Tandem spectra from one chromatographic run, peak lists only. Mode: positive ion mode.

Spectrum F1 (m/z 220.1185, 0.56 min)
104.0524 33
109.0532 33
110.0711 89
119.0376 31
120.0812 74
122.0592 44
123.0691 33
124.0757 37
130.0652 56
131.0685 33
134.0607 46
136.0635 39
137.0475 31
142.0836 47
145.0776 29
146.0624 43
146.0893 31
147.0614 31
147.1002 31
148.0611 100
149.0615 78
158.0614 45
160.0708 48
160.1020 31
161.0732 35
162.0948 36
165.0732 32
174.0899 86
176.1001 39
185.0738 34
188.0665 29
190.0826 71
202.0896 65
204.0952 38
218.0849 67
220.1219 69

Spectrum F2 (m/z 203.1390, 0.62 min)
92.0518 23
107.0734 69
111.0489 16
114.1110 17
115.0547 21
117.0600 25
118.0636 19
119.0705 17
120.0792 20
130.0854 22
132.0830 40
132.1031 22
133.0511 21
134.0605 43
142.0862 24
144.0807 100
145.0850 26
148.0728 17
157.0926 37
158.0642 18
158.0984 97
159.1092 16
160.0763 20
161.0734 23
161.9097 17
162.0565 19
164.0678 33
172.0742 23
176.0737 21
176.1066 28
181.0496 17
184.0980 28
186.0916 49
187.0946 32
197.0888 17
201.1232 19

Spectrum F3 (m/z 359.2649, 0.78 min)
107.0469 15
110.0704 24
120.0839 18
123.0476 15
129.1009 100
130.0635 19
131.0806 17
133.0638 16
140.0720 15
148.0645 19
151.0370 41
160.0963 18
164.1165 16
180.0681 20
181.0605 17
185.1668 28
188.0665 15
197.1666 38
201.1191 18
224.0679 15
233.1173 15
234.0768 35
235.0764 37
239.0654 17
239.1122 15
240.0785 17
242.1882 25
243.1064 23
243.1706 15
252.1152 21
258.1444 17
271.0784 22
279.0957 16
296.1230 15
340.1188 15
340.1334 17

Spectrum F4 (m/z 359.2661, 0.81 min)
101.1054 26
110.0711 27
112.1113 26
114.1012 26
121.0660 24
129.1033 100
130.0491 42
130.0857 41
134.0461 24
144.0451 28
148.0340 27
148.0676 24
150.0564 31
151.0384 34
160.0437 25
180.0977 42
182.0695 28
187.1138 28
190.0859 27
197.0990 27
197.1298 42
197.1651 43
202.0938 35
226.0856 33
234.0757 67
234.1063 25
239.0949 24
242.1923 39
243.1473 33
255.1259 27
257.1079 32
280.1016 49
289.1247 27
314.1553 25
342.2352 29
357.1693 34

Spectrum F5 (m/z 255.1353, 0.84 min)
96.0448 45
110.0701 44
112.0374 33
120.0809 55
121.0463 32
123.0508 28
126.0531 57
127.0409 28
130.0854 32
134.0972 75
136.0786 33
140.0337 29
141.0872 41
146.0956 46
148.0735 29
148.1119 100
149.0594 28
149.1080 31
160.0781 71
162.0859 49
164.1045 80
166.0839 33
169.1352 32
175.1224 39
182.1130 43
191.1192 54
192.1088 80
194.0781 38
194.1256 37
200.1006 27
210.1204 67
213.1223 71
218.0864 28
227.1398 39
253.1272 29
253.1519 28

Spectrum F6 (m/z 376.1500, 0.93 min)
110.0225 33
110.0737 40
120.0808 51
126.0546 32
129.1024 100
130.0858 50
131.0854 31
132.0107 49
139.0549 38
140.1109 36
142.0876 32
151.0534 42
153.0737 35
156.0452 31
156.0738 31
157.0572 58
160.0035 44
165.0603 31
176.0669 72
181.0608 56
191.0862 35
197.1283 33
199.0737 53
217.1581 55
218.0854 48
230.0440 30
230.1370 31
241.1095 36
243.1338 35
249.1305 32
267.0600 30
301.0960 33
314.1582 33
316.1190 36
374.1198 51
374.1620 49

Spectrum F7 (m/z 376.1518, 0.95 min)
120.0811 49
126.0591 40
128.0680 44
129.1022 46
130.0853 100
132.0099 52
132.0989 51
146.0755 40
147.1164 54
151.0652 55
157.0600 46
157.1003 45
159.0915 44
160.0054 56
166.0888 39
173.0815 40
181.0616 66
184.0744 43
188.0695 39
199.0665 42
205.0933 48
216.0948 48
216.1165 51
217.1595 57
226.0774 52
230.0721 44
244.1174 55
266.1085 39
273.0946 47
296.0866 48
314.1485 42
331.1292 40
356.1496 40
358.1440 44
374.1365 55
374.1816 86

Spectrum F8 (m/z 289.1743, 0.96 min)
100.0759 20
101.0600 13
103.0546 13
112.0761 14
115.0856 12
120.0806 16
128.0686 13
132.0756 15
138.9800 14
140.0736 15
141.1009 13
143.1190 22
144.0999 19
152.0505 13
154.0806 18
156.0750 17
158.1171 13
162.0465 14
168.0806 13
176.1148 14
181.1073 15
182.0839 13
185.0818 14
189.1240 33
193.1168 14
214.0839 28
217.0865 14
225.0950 13
226.0826 13
228.0721 27
242.0815 13
253.1275 13
272.0947 13
273.1246 14
274.1129 13
289.1758 100

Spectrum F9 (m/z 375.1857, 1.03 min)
120.0829 42
129.0609 34
129.1010 34
130.0460 33
132.0143 37
143.0831 33
149.0125 62
150.0536 33
153.0611 43
156.0800 44
160.0069 43
166.0825 37
172.1172 57
176.0733 37
179.0997 36
185.1632 100
187.1432 50
188.0645 37
194.0826 37
197.1248 43
201.0189 39
202.1242 47
206.1165 36
207.0608 36
210.0549 41
212.0924 35
216.0949 34
223.0764 34
245.0814 39
257.0588 37
267.1089 60
287.1266 34
325.1853 35
329.1756 55
358.1268 64
373.1423 47

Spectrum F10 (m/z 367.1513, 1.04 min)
120.0819 100
127.0400 28
129.1010 22
130.0862 22
132.0809 20
136.0748 26
139.0376 22
142.0579 24
146.0608 30
147.0808 21
148.0668 24
152.0686 22
156.0744 32
163.0759 21
165.0970 26
170.0617 21
184.0758 23
188.0707 42
192.1045 24
202.0853 24
204.0978 23
206.0796 25
212.0608 22
218.0797 25
220.0978 34
226.1101 21
229.0962 33
230.0805 28
231.1148 21
258.0793 22
258.1140 22
259.0737 20
260.0872 25
311.0994 23
329.1222 20
365.2042 25

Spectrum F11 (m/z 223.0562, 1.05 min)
96.0580 6
103.0529 12
106.0655 9
107.0602 37
108.0683 75
109.0750 10
120.0805 31
122.0958 24
124.0729 8
126.0553 6
134.0638 8
135.0495 8
136.0509 7
137.0474 9
137.9851 8
146.0671 7
147.0907 7
152.0674 6
153.0607 6
161.1059 9
162.0827 6
163.0600 6
168.0593 6
169.0621 8
170.0726 6
178.0880 7
178.1168 6
179.0853 7
185.0829 90
186.0893 100
187.0924 20
190.0648 7
205.0806 6
208.0965 6
221.0609 19
221.1271 8

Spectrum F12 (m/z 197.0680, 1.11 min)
102.9290 13
107.0501 18
114.0346 12
118.0557 20
121.0803 18
123.0564 17
125.0648 11
126.0552 23
127.0969 12
130.9327 13
132.0816 13
133.0768 11
134.0765 17
134.0981 20
136.0376 11
136.0818 11
137.0733 16
138.0300 12
140.0454 100
149.1069 16
149.9725 11
150.0935 18
151.0843 20
152.0719 18
152.0862 13
152.1198 14
153.1025 27
158.0281 12
158.0597 11
159.0865 14
159.1044 12
161.0662 14
166.1049 12
174.0995 13
180.1171 14
182.0497 16

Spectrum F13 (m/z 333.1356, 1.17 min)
102.0575 39
110.0744 23
120.0904 23
123.0443 100
124.0463 28
124.0733 24
126.9693 30
129.1024 24
132.1042 32
136.0788 24
137.0587 53
142.0862 21
149.0586 42
155.0804 24
157.0603 22
159.0895 27
161.0601 70
163.0778 25
171.0830 21
172.0967 23
174.0880 23
175.0709 39
187.1086 23
201.0826 21
205.1019 21
211.1053 25
216.1089 21
236.1238 25
243.1332 33
251.1154 23
269.0887 33
279.1385 21
285.1125 33
288.1290 21
297.1107 24
331.1390 30

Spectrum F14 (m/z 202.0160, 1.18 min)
94.9588 13
96.9736 13
114.9824 13
115.0559 27
116.0495 19
117.0583 35
118.0655 100
118.9906 9
120.0831 14
127.0524 9
130.0620 32
132.0798 41
134.0604 13
136.0779 9
142.0671 18
143.0704 34
144.0797 58
145.0110 12
146.0587 35
146.1030 9
149.0379 12
154.0884 13
156.0975 9
158.1096 11
158.9902 16
159.0249 10
159.0918 26
160.0712 10
160.9902 25
170.0626 16
170.9826 12
172.1354 10
178.0532 13
179.0020 19
180.0024 15
188.0724 19

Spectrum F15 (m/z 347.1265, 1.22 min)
110.0715 18
127.0066 14
130.0639 14
132.0980 14
136.0746 14
139.0807 18
140.0764 14
147.0388 13
166.0851 15
167.0813 100
178.0835 14
184.0738 22
186.0889 17
200.0712 18
201.0673 13
208.0603 15
209.0984 14
210.1105 15
230.1194 21
232.0564 14
232.0968 14
233.0860 13
234.0631 18
241.1322 16
249.0815 13
251.0901 15
256.1013 13
259.0803 14
268.0955 13
272.1374 14
273.1223 17
284.1262 17
285.1369 66
300.1591 14
301.1649 14
345.1410 25

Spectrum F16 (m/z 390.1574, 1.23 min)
110.0705 48
116.0712 29
120.0784 39
129.0670 43
129.1049 38
130.0483 34
132.0999 38
143.1142 38
145.0246 33
150.0545 29
152.0822 43
152.1024 32
161.0679 39
163.0396 52
167.0777 30
181.0720 30
186.0798 36
188.0695 44
195.0695 36
196.0752 36
197.1302 31
225.0406 33
230.1386 32
231.0989 29
240.0993 34
241.0865 39
243.1333 44
304.1105 46
305.1183 29
324.1179 31
326.1325 34
329.1890 29
346.1862 33
354.1718 29
388.1764 54
390.1544 100

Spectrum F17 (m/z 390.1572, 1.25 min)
102.0584 23
109.0672 21
110.0694 24
120.0764 22
129.1026 23
132.1032 25
136.0734 20
141.0655 21
146.0642 20
150.0551 31
155.0805 20
157.0803 20
160.0723 20
164.0721 41
181.0342 24
182.0778 23
183.0326 21
184.1328 20
187.0676 21
188.0703 21
192.0648 27
195.0782 32
197.0863 22
200.1214 25
208.0966 31
217.1351 27
231.1010 28
242.0801 20
252.0766 23
256.0989 21
343.1459 21
374.1250 22
375.1492 26
388.1457 38
388.1765 31
390.1565 100

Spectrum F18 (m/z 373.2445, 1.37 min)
105.0672 26
129.1026 41
130.0835 34
131.0529 23
132.0758 22
132.0992 31
138.0899 26
144.0809 23
150.0518 28
157.1375 27
160.0720 22
161.0876 44
175.1127 23
185.1275 25
185.1648 100
186.1648 24
187.1095 35
192.1032 32
203.1014 27
236.1248 25
239.1209 23
241.1337 23
250.1110 25
253.0624 24
269.1020 24
276.1448 24
281.1490 92
287.1258 28
291.1601 28
311.2349 24
312.1094 26
325.1809 22
356.1234 27
358.1216 23
371.1640 22
371.2054 23

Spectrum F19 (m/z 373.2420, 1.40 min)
97.0657 17
124.0440 18
129.1017 40
130.0481 17
130.0868 18
137.0753 19
144.0797 28
147.0797 20
151.0408 18
152.0707 30
157.1341 38
161.0901 18
162.0915 29
165.0580 19
167.0829 17
185.1637 48
187.1063 27
187.1300 21
190.1621 18
199.1779 20
208.1040 23
210.0739 19
213.1613 30
227.0406 19
230.1405 30
233.0851 20
238.1661 18
255.1271 19
266.1108 19
281.1486 100
288.1312 22
290.1109 22
312.1295 21
323.1526 20
327.1704 19
354.1455 35

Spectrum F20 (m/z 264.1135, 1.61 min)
103.0530 29
105.0714 13
109.0646 10
110.0706 11
111.0461 12
119.9067 9
120.0806 100
121.0282 9
121.0823 15
122.0953 12
129.1032 20
132.0729 9
134.0613 13
135.0714 10
144.0456 10
144.0756 9
146.0619 17
148.0771 17
150.0876 10
151.0628 10
152.0693 11
171.0613 13
177.0517 17
180.1002 20
189.0502 11
189.0750 9
202.0843 12
204.0638 9
219.1460 9
220.1367 10
231.0750 14
236.1070 10
246.1339 10
247.0938 13
249.0924 9
264.1104 24

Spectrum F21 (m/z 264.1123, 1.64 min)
103.0543 20
115.0546 9
120.0804 100
121.0258 16
121.0842 29
129.1073 8
130.0603 9
130.0895 8
133.0870 7
147.0642 12
148.0729 17
149.0796 9
152.0724 12
155.0835 12
163.1005 10
164.1117 10
166.0877 10
170.0594 9
171.0663 9
173.0223 8
173.1086 10
175.0695 8
177.0627 12
180.0961 20
186.0901 8
188.0651 10
189.0816 9
202.0884 10
218.1037 8
221.1276 8
228.0668 8
231.0766 16
232.0813 8
235.1240 7
246.0956 32
264.1137 25

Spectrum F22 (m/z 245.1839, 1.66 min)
118.0658 15
121.9483 10
127.0616 15
128.0600 20
129.0708 40
130.0645 23
130.0860 13
131.0700 13
132.0806 26
134.0574 14
142.0665 10
143.0705 16
144.0797 28
146.0575 35
154.0447 10
154.0649 16
155.0729 18
156.0793 100
157.0863 23
158.0959 16
159.0924 13
166.0592 17
170.0606 26
174.0922 24
180.1005 11
184.0746 10
186.0586 11
187.0811 11
188.0675 13
196.9885 10
201.0975 21
202.0830 15
215.0834 13
218.1186 14
229.0933 11
229.1124 11

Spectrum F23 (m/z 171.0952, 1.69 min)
91.0555 11
96.9402 9
97.9743 9
109.0486 10
110.0972 9
112.0433 9
113.9619 9
115.0537 11
116.0480 10
117.0559 45
117.0767 9
118.0661 20
118.0919 9
125.0439 9
129.0760 9
130.0648 20
131.0677 17
132.0696 9
134.0989 17
136.1113 11
136.9963 8
138.0733 8
142.9552 10
144.0516 15
145.0488 20
146.0591 44
147.8760 9
153.0030 11
154.0498 9
156.0645 9
158.0583 14
159.0651 14
160.0751 100
161.0819 11
162.0836 15
169.0788 9

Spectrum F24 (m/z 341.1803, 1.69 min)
114.0555 22
120.0780 40
129.1030 18
130.0858 18
136.0734 19
150.0515 17
151.1045 17
160.0743 36
161.0723 18
164.0676 20
172.0718 20
176.1358 17
179.0678 19
180.1060 17
183.1101 16
184.0804 27
185.0911 29
188.0709 17
190.0730 21
193.0817 17
199.0025 24
207.1189 17
212.1110 17
213.1222 18
216.1019 20
220.1067 17
226.1188 19
234.1164 18
238.1074 20
250.1078 22
270.1572 18
286.1009 19
294.1431 22
295.1453 23
339.1610 18
341.1846 100

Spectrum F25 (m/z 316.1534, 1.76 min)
107.0524 50
108.0806 26
113.0706 23
116.0719 24
123.0452 24
129.0604 22
129.1002 36
132.0813 28
135.0874 36
154.0853 26
155.0806 29
164.0647 31
170.0881 29
172.0672 30
173.1259 35
185.0857 67
186.0930 26
190.0232 30
190.0803 25
197.0997 26
198.1234 25
203.1396 23
211.0912 22
216.0997 91
229.1116 31
230.0784 23
239.0421 22
255.1116 30
256.0957 29
256.1503 23
257.0929 30
268.0992 24
272.1234 25
285.1383 70
314.1434 26
316.1551 100

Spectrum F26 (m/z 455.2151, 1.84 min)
97.0325 20
120.0809 35
136.0743 27
139.1034 18
141.0643 27
144.0740 26
148.0942 18
166.0527 20
173.0926 19
184.0941 18
189.0544 25
195.0751 100
208.1176 20
213.0879 27
218.0931 31
223.0701 88
223.1192 18
230.0776 20
232.1475 18
240.1020 23
243.1166 22
245.1154 26
248.0006 18
260.1019 31
296.1737 19
311.1154 30
322.1385 26
324.1560 18
330.1084 18
335.1560 19
381.1528 25
393.1205 20
409.1583 18
411.1915 20
412.2166 19
440.1714 20

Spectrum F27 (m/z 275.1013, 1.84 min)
115.0541 13
118.0659 24
122.0606 11
127.0482 15
129.0702 11
130.0668 13
133.0862 15
134.0586 12
139.0526 13
144.0810 12
146.0565 21
156.0804 36
157.0781 16
159.0910 22
160.0773 22
168.0804 36
172.0857 13
174.1335 13
183.0914 12
184.0757 100
184.1066 14
185.0752 12
186.0900 15
188.0689 19
189.0603 15
194.0595 22
196.0642 12
200.0630 16
202.0850 56
203.0886 13
228.1248 10
232.1010 11
235.0047 11
240.0677 11
245.0331 13
260.0987 17

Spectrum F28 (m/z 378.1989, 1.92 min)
116.0696 28
134.0569 10
135.0772 13
136.0745 100
137.0224 10
137.0814 12
153.0641 16
164.0740 11
181.0576 30
182.0433 15
188.0688 14
196.0668 9
199.0695 20
204.1143 11
206.0844 11
218.1094 11
225.0985 12
226.1183 12
228.1001 11
235.1186 12
235.1432 22
236.0894 15
244.1024 10
248.0988 14
250.1518 9
254.0488 12
269.1629 9
275.1256 10
280.1411 11
287.0935 10
288.0757 11
336.0951 9
351.1187 9
362.1681 11
376.1375 17
378.2039 10

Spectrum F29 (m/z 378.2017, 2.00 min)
116.0693 24
117.0685 18
120.0757 22
136.0750 100
140.0772 17
144.0797 15
156.0734 19
168.0625 24
175.0737 19
176.0705 19
178.0896 18
180.0731 16
181.0587 18
184.0493 17
188.0697 19
190.0893 17
192.0978 18
198.9929 15
199.0668 26
202.0875 20
214.0695 15
230.0844 25
235.1438 32
242.0542 15
242.0737 17
248.0877 23
253.0992 18
257.0906 21
258.1109 21
265.1202 16
271.1246 18
299.1352 15
313.1234 17
320.1120 15
376.1447 21
376.1787 19

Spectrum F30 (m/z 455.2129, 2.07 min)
93.9654 17
116.0738 19
129.1039 28
130.0480 22
136.0766 26
137.0688 16
140.0732 25
152.0679 16
166.0905 20
173.1250 15
179.0676 19
195.0780 71
196.0779 25
206.0731 16
207.0692 16
210.0892 22
223.0721 100
229.1380 29
243.0719 22
243.1213 22
250.0519 20
274.1094 17
281.0906 17
281.1460 18
288.0619 18
296.1205 17
308.1116 25
308.1537 18
318.1571 17
322.1745 21
343.1358 15
366.1391 17
409.2213 22
439.1270 15
440.1493 22
453.1716 33

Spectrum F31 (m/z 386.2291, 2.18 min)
95.0597 26
97.0271 21
110.0705 69
119.0757 21
130.0863 16
136.0807 29
156.0780 33
158.0956 17
162.0876 15
168.0657 26
169.0337 16
178.0831 17
184.0971 17
186.1236 15
190.1279 17
207.0876 19
214.0870 17
215.1375 17
217.0962 15
217.1210 18
219.1091 22
223.0702 16
224.1446 15
231.1151 20
255.0983 15
259.0972 16
286.0731 15
307.1232 16
308.1216 17
316.1287 17
325.1351 18
340.2238 50
341.2267 20
366.1173 21
384.1550 15
386.2298 100

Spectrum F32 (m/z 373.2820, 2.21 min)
110.0814 21
120.0811 22
129.1023 100
145.0722 25
152.0695 18
160.0441 18
171.0944 20
172.0741 17
176.0716 26
185.1656 20
187.1098 19
188.0668 24
192.0847 17
195.0813 29
195.1161 21
197.1911 21
202.0827 21
203.0426 19
211.1120 18
214.1949 19
223.0650 22
230.2142 23
232.8578 19
242.1835 22
254.1235 20
265.0641 19
269.1117 18
269.1443 25
271.1028 24
301.1270 18
313.1050 21
326.1134 17
329.1513 22
339.1265 22
348.2043 22
371.1958 30

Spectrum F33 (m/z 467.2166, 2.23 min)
110.0724 18
120.0811 93
136.0746 36
140.0702 51
142.0287 19
144.0805 23
150.0925 18
156.0883 19
158.0951 50
168.0723 18
169.0784 19
173.0929 18
178.0806 25
186.0897 24
188.0695 32
197.0072 21
201.1202 29
203.1051 100
204.1053 20
214.0881 55
231.1031 38
232.1129 30
233.0940 25
237.1248 57
242.1611 19
244.0822 24
270.1696 25
276.0992 23
282.0945 19
295.0924 22
306.1557 26
357.2129 20
408.1599 18
464.1718 19
465.2132 21
467.2108 36

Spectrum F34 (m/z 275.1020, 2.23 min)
103.0525 10
110.0732 39
118.0672 11
128.0477 9
129.0699 24
129.1057 20
141.0694 11
144.0834 30
146.0600 19
155.0739 11
156.0821 68
157.0863 15
158.0594 11
159.0923 15
166.0643 24
168.0788 11
169.0801 13
170.0624 22
170.0819 11
171.0946 16
172.0449 10
172.0742 10
176.1093 13
184.0764 100
185.0444 12
185.0824 20
185.1137 16
188.0680 17
194.0631 11
202.0859 64
203.0542 11
204.1050 10
210.0571 13
212.0656 15
215.0854 15
232.1027 11

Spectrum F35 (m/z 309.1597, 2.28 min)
111.0489 15
129.0271 61
130.0873 24
138.0328 18
144.0615 14
145.0675 13
146.0667 26
151.0431 32
152.0653 17
158.0952 33
163.0863 14
172.1233 13
173.0546 27
181.0509 85
184.0650 15
185.0565 22
188.0005 13
188.0447 15
189.0622 16
189.0900 14
191.1211 14
192.0660 21
214.0789 17
216.1005 19
225.0759 100
231.0654 25
234.0759 13
235.0625 15
239.0687 16
242.0552 14
243.1108 14
260.0696 24
274.0462 13
275.0931 93
276.0944 17
280.1280 23

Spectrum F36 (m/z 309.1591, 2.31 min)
129.0266 44
129.1019 11
132.0374 8
137.0307 8
138.0345 10
140.0905 8
151.0367 31
152.0448 8
158.0978 22
160.0964 8
169.0580 12
173.0509 12
173.0831 10
179.0762 9
180.0639 9
181.0493 60
185.1084 9
188.0455 10
188.0775 8
201.0875 8
203.0714 15
225.0764 55
231.0673 47
232.0638 9
242.0551 12
260.0698 12
263.0735 9
272.1039 8
274.1061 8
275.0940 100
276.0963 21
280.1222 12
293.1642 8
307.1348 8
307.1689 9
307.2027 10

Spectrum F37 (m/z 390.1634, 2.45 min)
120.0830 100
130.0661 70
136.0778 87
144.0820 41
149.0283 38
151.0270 38
158.0981 82
159.0939 42
160.0113 42
160.0840 54
165.1049 37
179.0732 41
181.0721 38
188.0719 44
197.0914 51
200.1047 40
202.1150 40
214.0878 58
214.1387 42
215.1371 53
228.1607 46
231.1187 50
235.1112 41
236.0965 61
239.0557 37
241.1334 39
263.1405 55
281.0848 39
288.1266 37
295.1381 36
304.1165 48
372.1112 35
372.1671 46
375.2000 39
388.1337 42
388.1753 41

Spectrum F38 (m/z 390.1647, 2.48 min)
110.0687 40
120.0825 55
123.0598 49
135.0429 46
136.0740 100
137.0594 50
144.0648 50
146.0594 39
147.0867 55
159.0959 42
162.0244 46
163.0404 80
164.0722 44
166.0832 42
167.0905 38
180.0737 39
181.0795 46
191.0793 42
214.0881 39
227.1066 44
231.0671 44
231.1152 71
240.1402 40
254.1144 49
254.1472 44
268.0961 37
272.1003 41
286.1099 46
304.1234 58
314.1064 47
324.1350 38
329.1716 40
346.2030 38
360.0993 48
360.1514 42
388.1501 76

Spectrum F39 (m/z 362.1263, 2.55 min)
102.0549 56
107.0513 44
110.0723 32
116.0713 31
119.0709 42
120.0802 55
122.1002 28
129.1019 38
136.0782 33
137.0594 30
151.0920 28
156.1027 35
163.0393 100
171.0828 29
181.1048 42
183.1145 50
191.0353 32
195.0893 30
197.1276 45
199.1250 28
201.1257 81
211.0775 31
215.1415 52
218.0980 29
239.0778 59
243.0672 35
253.0879 42
254.1202 30
255.1093 32
258.0872 33
270.1146 62
283.0623 28
299.0955 42
301.1008 35
316.1148 34
319.1259 34

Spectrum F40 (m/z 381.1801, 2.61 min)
91.0584 20
110.0731 53
111.0458 20
116.0727 20
120.0849 30
129.1030 36
130.0874 25
134.0968 22
137.0585 39
139.0397 46
140.1187 100
154.0594 27
160.0790 21
163.0421 38
173.1283 56
174.0893 24
175.1152 22
181.0527 31
189.0581 22
202.0931 43
213.0882 32
215.0814 28
234.0796 22
234.1254 49
235.1117 31
240.1410 24
244.1314 20
246.1513 22
252.1502 21
268.1444 22
278.1117 21
289.1488 27
305.1083 23
315.1287 21
324.1396 32
379.1912 25

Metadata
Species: Homo sapiens
Mass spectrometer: maXis
Study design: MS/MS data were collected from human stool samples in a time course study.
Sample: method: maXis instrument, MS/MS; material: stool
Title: Human Stool Study from Human Stool
